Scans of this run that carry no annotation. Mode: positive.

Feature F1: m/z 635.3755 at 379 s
MZ,intensity
97.064,93
123.120,91
157.098,107
175.153,74
197.079,101
457.328,999
458.292,88
458.332,348
459.346,146
633.368,242

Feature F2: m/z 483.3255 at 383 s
MZ,intensity
86.097,49
104.107,296
124.999,53
137.134,38
163.016,50
184.072,999
185.075,58
299.253,34
308.295,121
309.299,33

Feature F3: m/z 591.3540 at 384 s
MZ,intensity
188.141,579
189.144,97
189.156,103
222.127,794
223.131,352
250.126,119
335.209,999
336.216,313
363.203,302
364.213,157

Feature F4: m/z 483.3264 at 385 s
MZ,intensity
95.086,62
104.107,324
124.996,172
139.109,66
141.019,66
159.033,68
184.072,999
258.230,86
308.294,192
309.298,270

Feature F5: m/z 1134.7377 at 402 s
MZ,intensity
104.105,123
184.074,61
496.338,999
497.343,278
498.349,90
518.260,34
518.320,237
519.327,65

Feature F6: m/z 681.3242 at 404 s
MZ,intensity
181.104,288
190.092,288
191.108,273
279.231,999
320.233,346
327.193,296
351.175,296
391.267,311
402.300,311
679.373,338

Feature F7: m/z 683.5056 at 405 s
MZ,intensity
108.048,18
135.050,17
167.142,20
173.131,21
225.132,19
233.050,21
511.310,18
591.305,17
604.297,18
683.506,999

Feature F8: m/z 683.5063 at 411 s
MZ,intensity
109.099,46
207.029,49
221.038,42
241.075,36
281.155,39
397.270,36
485.261,45
544.329,60
545.352,44
683.507,999

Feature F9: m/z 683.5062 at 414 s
MZ,intensity
93.066,42
110.089,41
207.119,40
209.053,53
219.031,66
223.052,45
263.059,59
664.310,49
681.491,109
683.508,999

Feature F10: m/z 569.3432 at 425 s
MZ,intensity
123.043,999
124.045,115
147.042,250
165.090,196
189.049,174
217.042,105
361.273,478
362.274,256
375.321,339
376.324,136

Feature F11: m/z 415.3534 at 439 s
MZ,intensity
123.080,90
131.085,37
135.120,41
151.076,999
152.077,119
177.089,37
191.107,242
205.101,47
206.130,46
213.167,51

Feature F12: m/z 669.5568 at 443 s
MZ,intensity
184.073,96
319.221,93
345.210,66
346.273,999
347.229,71
347.272,222
348.224,87
349.243,101
622.029,66
667.448,66

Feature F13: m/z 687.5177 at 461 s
MZ,intensity
105.071,47
133.087,43
241.194,42
333.239,999
334.243,222
335.248,44
368.145,43
377.267,386
378.273,77
441.380,41

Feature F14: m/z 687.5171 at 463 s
MZ,intensity
105.071,72
221.160,61
311.178,106
329.118,63
332.091,62
333.239,999
334.246,155
377.267,302
378.267,167
670.362,62

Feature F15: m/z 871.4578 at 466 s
MZ,intensity
86.099,47
162.906,221
163.904,53
175.141,48
377.195,57
377.265,999
378.269,296
381.296,50
417.314,61
545.176,48

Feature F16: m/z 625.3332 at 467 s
MZ,intensity
290.927,60
329.958,49
393.967,66
417.296,86
477.992,125
540.003,151
541.013,52
558.014,59
622.024,999
623.035,517

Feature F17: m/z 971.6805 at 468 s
MZ,intensity
199.020,999
199.984,83
240.042,94
377.269,599
378.267,214
441.362,80
459.380,170
617.304,85
617.398,565
618.404,131

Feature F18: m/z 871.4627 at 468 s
MZ,intensity
162.903,124
255.165,45
273.249,42
337.213,43
377.266,999
378.269,325
379.268,49
440.057,42
519.322,57
520.325,42

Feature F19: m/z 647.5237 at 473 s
MZ,intensity
162.095,47
199.021,59
331.219,160
332.227,64
333.229,82
335.212,54
335.255,999
336.260,130
471.386,79
645.308,62

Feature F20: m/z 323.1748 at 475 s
MZ,intensity
223.086,270
224.074,107
225.078,113
234.078,146
235.084,594
236.062,113
251.079,999
252.087,731
253.094,141
265.101,78

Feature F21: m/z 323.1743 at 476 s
MZ,intensity
180.056,118
207.064,117
223.084,274
224.068,136
225.075,275
235.085,528
238.074,106
251.080,999
252.086,915
253.091,136

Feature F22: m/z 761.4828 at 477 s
MZ,intensity
184.072,345
191.121,56
301.164,61
338.270,55
353.208,72
388.203,66
400.214,77
450.366,77
664.435,70
761.478,999

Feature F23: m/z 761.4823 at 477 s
MZ,intensity
177.054,49
184.074,97
200.112,30
227.131,32
251.038,33
279.203,31
313.195,31
441.331,42
450.317,38
761.484,999

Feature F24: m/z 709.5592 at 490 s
MZ,intensity
256.102,63
346.244,66
349.140,70
353.266,999
354.270,198
359.196,63
377.267,177
379.282,794
380.288,162
680.475,70

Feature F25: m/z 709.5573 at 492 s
MZ,intensity
249.161,32
350.208,33
353.266,999
354.269,251
379.281,860
380.286,179
707.492,34

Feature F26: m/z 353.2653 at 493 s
MZ,intensity
223.071,95
224.073,90
225.071,77
235.091,86
238.075,198
239.080,999
240.084,203
248.068,233
251.080,75
252.082,332

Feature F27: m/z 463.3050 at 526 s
MZ,intensity
91.053,59
117.031,70
145.026,252
146.034,50
149.061,75
163.145,46
177.055,999
178.060,153

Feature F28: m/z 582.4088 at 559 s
MZ,intensity
133.099,39
157.103,40
227.115,52
247.138,35
286.129,139
299.138,999
300.142,118
491.343,34

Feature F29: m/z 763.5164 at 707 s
MZ,intensity
97.075,104
101.069,999
102.073,136
107.968,65
109.103,63
198.858,112
387.070,56
503.310,55
697.444,57

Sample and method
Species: Mus musculus
Acquired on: maXis
Preparation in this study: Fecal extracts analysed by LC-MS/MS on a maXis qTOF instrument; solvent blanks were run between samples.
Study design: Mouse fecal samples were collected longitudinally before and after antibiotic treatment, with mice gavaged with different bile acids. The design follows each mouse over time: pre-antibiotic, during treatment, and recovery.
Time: week 1
Treatment: antibiotics (ampicillin, vancomycin, neomycin, metronidazole) and bile acid gavage
Material: feces
Method: maXis qTOF, LC-MS/MS
Title: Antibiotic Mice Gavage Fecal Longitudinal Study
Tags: Bile Acids, Gavage Mice, Fecal Longitudinal
